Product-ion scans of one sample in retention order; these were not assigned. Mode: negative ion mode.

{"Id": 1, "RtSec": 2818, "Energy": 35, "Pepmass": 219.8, "peak_list": [[175.0, 5], [176.2, 1], [201.1, 100], [202.1, 26], [203.1, 2], [205.0, 1]]}

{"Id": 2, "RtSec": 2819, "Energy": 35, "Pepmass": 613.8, "peak_list": [[340.3, 33], [398.9, 47], [412.9, 62], [456.5, 24], [471.8, 45], [525.9, 50], [532.2, 37], [534.4, 37], [541.3, 38], [555.8, 74], [567.8, 18], [569.6, 100], [577.9, 27], [595.0, 78], [596.1, 72], [603.6, 26], [604.8, 51], [613.7, 20]]}

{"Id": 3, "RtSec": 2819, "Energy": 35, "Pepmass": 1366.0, "peak_list": [[1206.0, 100], [1268.2, 23], [1301.4, 22], [1347.5, 18], [1348.1, 9]]}

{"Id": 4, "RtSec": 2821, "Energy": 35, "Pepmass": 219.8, "peak_list": [[173.1, 1], [175.1, 3], [201.1, 100], [202.1, 21], [203.0, 3]]}

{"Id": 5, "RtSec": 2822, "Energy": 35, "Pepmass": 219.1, "peak_list": [[173.2, 2], [175.0, 5], [182.9, 1], [201.1, 100], [201.9, 8]]}

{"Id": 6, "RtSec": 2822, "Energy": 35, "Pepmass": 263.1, "peak_list": [[123.0, 2], [151.1, 3], [173.0, 3], [178.8, 3], [185.2, 14], [201.1, 14], [203.2, 5], [216.3, 3], [217.1, 13], [219.1, 52], [221.2, 4], [225.4, 1], [227.2, 8], [228.2, 2], [229.5, 2], [245.2, 100], [246.0, 6], [246.9, 5]]}

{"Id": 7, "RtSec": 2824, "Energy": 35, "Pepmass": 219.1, "peak_list": [[172.9, 6], [175.0, 5], [182.8, 3], [201.0, 100], [201.9, 9], [202.8, 2]]}

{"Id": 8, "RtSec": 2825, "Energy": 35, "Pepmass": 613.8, "peak_list": [[353.4, 45], [502.1, 41], [506.3, 32], [520.5, 88], [524.9, 53], [525.6, 41], [541.1, 46], [554.1, 38], [556.8, 61], [557.6, 39], [565.5, 33], [567.1, 85], [567.8, 58], [569.2, 41], [570.6, 42], [578.1, 74], [595.9, 100], [604.6, 68]]}

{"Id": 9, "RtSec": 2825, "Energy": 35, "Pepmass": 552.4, "peak_list": [[283.5, 42], [300.8, 26], [406.7, 37], [436.0, 26], [456.3, 54], [462.1, 26], [485.0, 25], [506.2, 97], [507.2, 54], [514.4, 34], [524.8, 29], [529.7, 100], [532.1, 41], [533.2, 59], [534.2, 24], [535.1, 80], [542.6, 31], [552.8, 27]]}

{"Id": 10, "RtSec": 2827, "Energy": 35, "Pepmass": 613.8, "peak_list": [[413.2, 10], [459.3, 30], [517.9, 11], [521.2, 11], [523.7, 30], [525.9, 11], [528.4, 11], [542.8, 23], [549.2, 14], [567.1, 15], [568.2, 78], [569.0, 12], [577.0, 19], [585.8, 25], [593.4, 16], [594.5, 22], [595.5, 100], [598.9, 15]]}

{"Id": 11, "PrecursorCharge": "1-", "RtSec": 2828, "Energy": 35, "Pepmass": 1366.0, "peak_list": [[804.5, 44], [1206.2, 35], [1294.8, 100], [1329.8, 38]]}

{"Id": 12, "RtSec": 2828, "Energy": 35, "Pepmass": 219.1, "peak_list": [[139.1, 1], [173.1, 7], [175.1, 6], [181.0, 1], [182.9, 2], [201.1, 100], [201.9, 11], [204.6, 2]]}

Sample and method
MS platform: LTQ-FT (Thermo Fisher Scientific)
Sample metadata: a blank or control run
Data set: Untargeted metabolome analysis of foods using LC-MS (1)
